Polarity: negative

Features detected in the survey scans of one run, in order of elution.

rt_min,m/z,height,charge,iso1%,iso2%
16.02,637.133,1.5e1,-,-,-
16.02,805.173,1.1e1,-,-,-
16.04,182.979,2.0e1,-,-,-
16.04,283.776,1.3e1,-,-,-
16.04,123.899,9.1e0,-,-,-
16.04,246.814,8.2e0,-,-,-
16.05,293.160,1.6e1,-,-,-
16.05,318.758,1.1e1,-,-,-
16.05,811.157,8.1e0,-,-,-
16.07,326.174,8.1e0,-,-,-
16.07,384.707,8.1e0,-,-,-
16.09,136.887,2.4e1,-,-,-
16.09,167.872,1.8e1,-,-,-
16.09,158.884,1.7e1,-,-,-
16.09,135.890,1.1e1,-,-,-
16.09,759.587,1.0e1,-,-,-
16.10,485.262,3.0e1,-,-,-
16.10,169.979,1.7e1,-,-,-
16.12,219.975,1.6e1,-,-,-
16.12,641.417,1.3e1,-,-,-
16.12,148.896,9.1e0,-,-,-
16.12,308.739,7.1e0,-,-,-
16.17,132.917,1.8e1,-,-,-
16.17,274.775,1.2e1,-,-,-
16.17,130.987,1.1e1,-,-,-
16.19,158.931,8.1e0,-,-,-
16.21,160.883,2.5e1,-,-,-
16.21,485.266,2.5e1,-,-,-
16.21,789.184,2.2e1,-,-,-
16.21,384.696,1.5e1,-,-,-
16.22,218.820,2.9e1,-,-,-
16.22,759.576,1.3e1,-,-,-
16.22,220.812,1.2e1,-,-,-
16.26,692.507,1.5e1,-,-,-
16.26,132.921,1.5e1,-,-,-
16.27,383.695,3.0e1,-,-,-
16.27,182.979,2.6e1,-,-,-
16.27,806.601,1.7e1,-,-,-
16.27,142.883,1.7e1,-,-,-
16.27,1001.208,1.4e1,-,-,-
16.27,315.167,6.1e0,-,-,-
16.27,101.967,6.1e0,-,-,-
16.29,278.975,2.5e1,-,-,-
16.29,235.821,1.6e1,-,-,-
16.29,242.864,1.6e1,-,-,-
16.29,283.772,1.2e1,-,-,-
16.31,714.154,2.7e1,-,-,-
16.31,144.882,2.6e1,-,-,-
16.31,637.125,1.7e1,-,-,-
16.31,790.210,9.1e0,-,-,-
16.31,243.811,8.1e0,-,-,-
16.31,185.856,7.1e0,-,-,-
16.33,425.353,2.8e1,-,-,-
16.33,198.859,2.5e1,-,-,-
16.33,236.813,1.7e1,-,-,-
16.34,164.887,1.8e1,-,-,-
16.34,126.902,1.7e1,-,-,-
16.34,381.690,1.5e1,-,-,-
16.34,148.895,1.0e1,-,-,-
16.34,471.295,6.1e0,-,-,-
16.34,691.129,5.1e0,-,-,-
16.36,132.917,1.7e1,-,-,-
16.38,300.767,1.3e1,-,-,-
16.39,159.887,2.2e1,-,-,-
16.39,384.699,2.2e1,-,-,-
16.39,258.967,1.6e1,-,-,-
16.39,235.812,1.6e1,-,-,-
16.39,167.870,1.1e1,-,-,-
16.39,117.031,5.9e0,-,-,-
16.41,182.854,8.0e0,-,-,-
16.41,723.559,5.1e0,-,-,-
16.43,927.188,1.3e1,-,-,-
16.43,299.758,1.1e1,-,-,-
16.44,198.854,2.4e1,-,-,-
16.44,169.874,1.5e1,-,-,-
16.44,311.155,8.1e0,-,-,-
16.46,485.267,2.7e1,-,-,-
16.46,146.894,1.4e1,-,-,-
16.46,735.149,1.3e1,-,-,-
16.46,125.925,1.0e1,-,-,-
16.48,122.964,2.3e1,-,-,-
16.50,381.707,1.4e1,-,-,-
16.50,115.879,9.9e0,-,-,-
16.50,230.975,6.9e0,-,-,-
16.51,169.977,2.2e1,-,-,-
16.55,398.218,1.2e1,-,-,-
16.55,235.808,9.1e0,-,-,-
16.55,243.812,4.1e0,-,-,-
16.56,501.120,1.4e1,-,-,-
16.58,160.887,3.0e1,-,-,-
16.58,1001.229,1.5e1,-,-,-
16.58,187.880,7.1e0,-,-,-
16.60,202.850,2.2e1,-,-,-
16.60,183.846,1.2e1,-,-,-
16.60,130.983,9.1e0,-,-,-
16.61,714.166,2.5e1,-,-,-
16.61,806.598,2.0e1,1,76,-
16.61,161.889,1.9e1,-,-,-
16.61,114.927,1.1e1,-,-,-
16.61,244.811,8.4e0,-,-,-
16.63,219.974,2.5e1,-,-,-
16.63,144.874,1.9e1,-,-,-
16.65,384.691,2.2e1,-,-,-
16.65,218.821,2.2e1,-,-,-
16.65,709.528,9.0e0,-,-,-
16.65,128.032,8.1e0,-,-,-
16.65,187.880,7.1e0,-,-,-
16.65,483.606,7.1e0,-,-,-
16.67,190.883,7.1e0,-,-,-
16.68,118.920,1.8e1,-,-,-
16.68,169.869,1.5e1,-,-,-
16.68,142.878,1.5e1,-,-,-
16.68,167.873,1.5e1,-,-,-
16.70,164.886,1.6e1,-,-,-
16.72,485.270,2.7e1,-,-,-
16.72,295.165,1.4e1,-,-,-
16.72,188.884,7.1e0,-,-,-
16.73,325.173,3.0e1,-,-,-
16.73,198.856,2.0e1,-,-,-
16.73,130.988,1.7e1,-,-,-
16.73,1001.220,1.2e1,-,-,-
16.75,144.879,2.6e1,-,-,-
16.75,681.503,1.5e1,-,-,-
16.75,692.522,1.4e1,-,-,-
16.75,197.851,1.3e1,-,-,-
16.77,202.853,1.8e1,-,-,-
16.77,159.884,1.7e1,-,-,-
16.77,667.504,1.5e1,-,-,-
16.78,116.182,2.1e1,-,-,-
16.78,593.139,1.8e1,-,-,-
16.78,156.892,1.4e1,-,-,-
16.78,760.599,1.3e1,-,-,-
16.80,216.843,1.2e1,-,-,-
16.80,790.182,1.1e1,-,-,-
16.80,326.176,1.0e1,-,-,-
16.80,146.891,8.5e0,-,-,-
16.80,133.916,6.4e0,-,-,-
16.82,501.117,1.6e1,-,-,-
16.82,385.695,8.8e0,-,-,-
16.84,162.888,1.8e1,-,-,-
16.84,167.867,1.7e1,-,-,-
16.84,1002.221,1.4e1,-,-,-
16.87,693.515,8.5e0,-,-,-
16.89,144.918,2.2e1,-,-,-
16.89,202.848,1.3e1,-,-,-
16.89,518.946,1.3e1,-,-,-
16.89,116.092,1.1e1,-,-,-
16.89,1003.227,7.1e0,-,-,-
16.90,258.976,1.6e1,-,-,-
16.90,763.568,1.3e1,-,-,-
16.92,877.640,7.1e0,-,-,-
16.92,261.801,6.9e0,-,-,-
16.94,113.983,9.5e0,-,-,-
16.94,283.769,9.1e0,-,-,-
16.95,156.889,1.3e1,-,-,-
16.97,162.887,2.7e1,-,-,-
16.97,176.837,2.4e1,-,-,-
16.97,806.176,1.5e1,-,-,-
16.97,715.149,1.3e1,-,-,-
16.97,441.249,8.1e0,-,-,-
16.99,325.172,2.7e1,-,-,-
16.99,169.870,2.5e1,-,-,-
16.99,116.181,2.0e1,-,-,-
16.99,270.771,1.7e1,-,-,-
16.99,368.972,1.6e1,-,-,-
16.99,136.885,1.2e1,-,-,-
16.99,171.869,9.7e0,-,-,-
17.01,295.164,1.5e1,-,-,-
17.01,130.987,1.3e1,-,-,-
17.01,143.894,7.1e0,-,-,-
17.01,458.967,5.5e0,-,-,-
17.02,142.879,1.4e1,-,-,-
17.02,132.916,1.4e1,-,-,-
17.04,715.163,1.5e1,-,-,-
17.04,126.903,1.3e1,-,-,-
17.06,368.960,1.5e1,-,-,-
17.06,236.807,1.0e1,-,-,-
17.06,242.806,5.1e0,-,-,-
17.07,114.930,1.4e1,-,-,-
17.07,764.561,9.1e0,-,-,-
17.07,230.974,5.3e0,-,-,-
17.09,486.275,1.3e1,-,-,-
17.09,125.923,1.1e1,-,-,-
17.09,117.016,6.7e0,-,-,-
17.12,216.839,1.3e1,-,-,-
17.12,135.894,1.2e1,-,-,-
17.12,353.187,8.1e0,-,-,-
17.12,220.815,6.1e0,-,-,-
17.14,593.135,1.6e1,-,-,-
17.16,309.160,1.4e1,-,-,-
17.16,102.931,1.3e1,-,-,-
17.16,1002.217,1.3e1,-,-,-
17.16,716.172,1.1e1,-,-,-
17.16,197.848,8.1e0,-,-,-
17.18,270.768,1.7e1,-,-,-
17.18,383.698,1.4e1,-,-,-
17.18,167.870,1.1e1,-,-,-
17.18,723.560,9.9e0,-,-,-
17.18,948.199,7.1e0,-,-,-
17.19,169.868,2.2e1,-,-,-
17.19,234.812,2.0e1,-,-,-
17.19,1001.228,1.6e1,-,-,-
17.19,518.954,1.2e1,-,-,-
17.19,791.182,1.1e1,-,-,-
17.21,428.972,8.1e0,-,-,-
17.21,742.152,5.1e0,-,-,-
17.23,441.232,1.4e1,-,-,-
17.23,136.887,1.2e1,-,-,-
17.23,685.171,9.1e0,-,-,-
17.24,637.123,3.0e1,-,-,-
17.24,258.974,2.7e1,-,-,-
17.24,805.175,2.4e1,-,-,-
17.24,167.873,1.2e1,-,-,-
17.24,420.973,7.1e0,-,-,-
17.26,920.673,7.1e0,-,-,-
17.26,292.977,4.9e0,-,-,-
17.28,199.840,3.0e1,-,-,-
17.28,268.973,6.1e0,-,-,-
17.29,130.989,1.1e1,-,-,-
17.29,168.976,1.0e1,-,-,-
17.31,160.884,2.0e1,-,-,-
17.31,268.773,1.1e1,-,-,-
17.31,239.056,8.2e0,-,-,-
17.31,1093.112,6.1e0,-,-,-
17.33,156.887,1.2e1,-,-,-
17.33,155.883,5.1e0,-,-,-
17.35,142.882,2.1e1,-,-,-
17.35,715.141,1.6e1,-,-,-
17.35,164.889,1.6e1,-,-,-
17.36,692.512,2.3e1,-,-,-
17.36,184.857,1.6e1,-,-,-
17.38,1001.224,2.0e1,-,-,-
17.38,159.883,1.5e1,-,-,-
17.38,1003.244,1.0e1,-,-,-
17.38,344.877,6.1e0,-,-,-
17.38,835.583,5.9e0,-,-,-
17.40,179.002,1.2e1,-,-,-
17.40,156.887,1.2e1,-,-,-
17.41,144.878,2.2e1,-,-,-
17.41,160.888,2.1e1,-,-,-
17.41,180.837,2.0e1,-,-,-
17.41,132.918,1.2e1,-,-,-
17.41,309.153,9.6e0,-,-,-
17.41,791.175,8.1e0,-,-,-
17.41,146.893,8.1e0,-,-,-
17.43,735.117,9.3e0,-,-,-
17.45,134.889,3.0e1,-,-,-
17.45,169.871,2.3e1,-,-,-
17.45,759.598,2.2e1,-,-,-
17.45,118.921,2.0e1,-,-,-
17.45,176.836,1.9e1,-,-,-
17.45,171.866,7.1e0,-,-,-
17.45,682.507,6.1e0,-,-,-
17.45,138.014,4.1e0,-,-,-
17.48,759.588,3.0e1,-,-,-
17.48,593.135,1.2e1,-,-,-
17.48,685.138,6.1e0,-,-,-
17.50,696.517,1.4e1,-,-,-
17.50,668.469,9.2e0,-,-,-
17.52,180.833,1.6e1,-,-,-
17.52,132.986,7.1e0,-,-,-
17.52,143.896,6.1e0,-,-,-
17.53,710.613,1.1e1,-,-,-
17.53,135.897,1.0e1,-,-,-
17.55,789.185,2.8e1,-,-,-
17.55,425.085,2.8e1,-,-,-
17.55,159.888,1.8e1,-,-,-
17.55,948.186,1.5e1,-,-,-
17.57,218.979,7.6e0,-,-,-
17.58,169.981,2.3e1,-,-,-
17.58,805.167,1.7e1,-,-,-
17.58,114.928,1.3e1,-,-,-
17.58,156.887,1.2e1,-,-,-
17.60,144.874,1.7e1,-,-,-
17.62,146.959,1.6e1,-,-,-
17.63,126.901,1.7e1,-,-,-
17.63,265.137,1.5e1,-,-,-
17.63,171.869,1.4e1,-,-,-
17.63,130.987,1.1e1,-,-,-
17.65,723.553,1.8e1,-,-,-
17.67,162.886,2.6e1,-,-,-
17.67,167.870,2.5e1,-,-,-
17.69,860.824,3.1e1,-,-,-
17.69,846.800,1.7e1,-,-,-
17.69,496.938,1.6e1,-,-,-
17.69,637.115,1.5e1,-,-,-
17.70,807.594,2.8e1,-,-,-
17.70,789.179,2.6e1,-,-,-
17.70,564.920,1.6e1,-,-,-
17.72,740.828,3.0e1,-,-,-
17.72,333.924,1.9e1,-,-,-
17.74,400.893,2.6e1,-,-,-
17.74,114.932,1.3e1,-,-,-
17.74,125.925,1.1e1,-,-,-
17.74,140.972,1.0e1,-,-,-
17.75,325.171,2.6e1,-,-,-
17.75,735.131,2.2e1,-,-,-
17.77,760.604,1.8e1,-,-,-
17.91,485.669,3.0e1,-,-,-
17.96,489.644,2.4e1,-,-,-
17.97,220.820,2.8e1,-,-,-
17.97,142.891,2.6e1,-,-,-
17.99,571.618,3.0e1,-,-,-
18.01,500.592,2.7e1,-,-,-
18.03,145.895,2.9e1,-,-,-
18.04,189.878,3.0e1,-,-,-
18.04,186.879,3.0e1,-,-,-
18.09,374.702,2.1e1,-,-,-
18.11,394.814,3.0e1,-,-,-
18.13,774.422,2.9e1,-,-,-
18.13,538.584,2.4e1,-,-,-
18.14,483.672,2.4e1,-,-,-
18.14,488.754,2.1e1,-,-,-
18.16,188.880,2.8e1,-,-,-
18.16,805.386,2.4e1,-,-,-
18.18,166.883,2.7e1,-,-,-
18.18,377.693,2.6e1,-,-,-
18.20,142.888,2.2e1,-,-,-
18.20,190.918,1.8e1,-,-,-
18.21,356.708,2.6e1,-,-,-
18.21,243.847,2.2e1,-,-,-
18.23,500.593,2.3e1,-,-,-
18.23,391.694,1.9e1,-,-,-
18.26,247.931,2.7e1,-,-,-
18.26,145.892,2.2e1,-,-,-
18.26,620.548,2.2e1,-,-,-
18.26,819.450,2.0e1,-,-,-
18.28,146.931,2.8e1,-,-,-
18.28,187.880,2.2e1,-,-,-
18.28,401.702,2.1e1,-,-,-
18.28,486.649,1.7e1,-,-,-
18.30,408.699,2.7e1,-,-,-
18.30,455.657,2.7e1,-,-,-
18.30,188.876,2.1e1,-,-,-
18.30,711.496,1.9e1,-,-,-
18.31,246.849,2.9e1,-,-,-
18.31,476.658,2.0e1,-,-,-
18.31,511.585,2.0e1,-,-,-
18.33,456.650,2.3e1,-,-,-
18.33,754.459,2.0e1,-,-,-
18.35,651.479,1.9e1,-,-,-
18.37,418.676,2.5e1,-,-,-
18.37,583.542,2.1e1,-,-,-
18.38,635.567,1.6e1,-,-,-
18.40,220.817,2.3e1,-,-,-
18.40,270.859,1.7e1,-,-,-
18.40,287.769,1.7e1,-,-,-
18.42,393.813,2.4e1,-,-,-
18.43,595.560,3.0e1,-,-,-
18.45,591.540,2.5e1,-,-,-
18.47,592.547,2.9e1,-,-,-
18.47,270.779,2.2e1,-,-,-
18.47,449.736,2.0e1,-,-,-
18.48,146.927,2.5e1,-,-,-
18.48,218.818,2.3e1,-,-,-
18.50,144.888,2.8e1,-,-,-
18.52,552.600,2.2e1,-,-,-
18.54,247.928,3.0e1,-,-,-
18.54,317.765,1.7e1,-,-,-
18.54,103.915,1.1e1,-,-,-
18.55,394.817,3.1e1,-,-,-
18.55,296.783,2.9e1,-,-,-
18.55,515.605,2.2e1,-,-,-
18.55,665.487,1.5e1,-,-,-
18.57,246.855,2.8e1,-,-,-
18.57,377.703,2.6e1,-,-,-
18.57,403.697,1.9e1,-,-,-
18.57,643.573,1.5e1,-,-,-
18.59,576.565,2.2e1,-,-,-
18.59,163.884,2.1e1,-,-,-
18.60,516.595,1.9e1,-,-,-
18.60,249.796,1.8e1,-,-,-
18.62,531.702,2.0e1,-,-,-
18.62,668.497,1.8e1,-,-,-
18.64,587.554,3.0e1,-,-,-
18.64,588.555,3.0e1,-,-,-
18.64,396.822,2.1e1,-,-,-
18.66,507.590,2.6e1,-,-,-
18.66,518.590,2.4e1,-,-,-
18.66,391.814,2.3e1,-,-,-
18.66,289.762,2.0e1,-,-,-
18.66,689.489,1.7e1,-,-,-
18.66,635.549,1.5e1,-,-,-
18.67,312.772,2.2e1,-,-,-
18.67,148.895,1.9e1,-,-,-
18.69,404.711,2.4e1,-,-,-
18.69,246.843,2.4e1,-,-,-
18.69,102.938,2.2e1,-,-,-
18.71,447.657,2.8e1,-,-,-
18.71,438.664,2.2e1,-,-,-
18.71,585.546,1.6e1,-,-,-
18.72,613.603,1.3e1,-,-,-
18.74,256.822,1.5e1,-,-,-
18.76,358.708,3.0e1,-,-,-
18.76,202.890,2.0e1,-,-,-
18.76,243.852,2.0e1,-,-,-
18.77,503.599,2.5e1,-,-,-
18.77,539.689,1.9e1,-,-,-
18.77,504.590,1.9e1,-,-,-
18.79,505.597,2.9e1,-,-,-
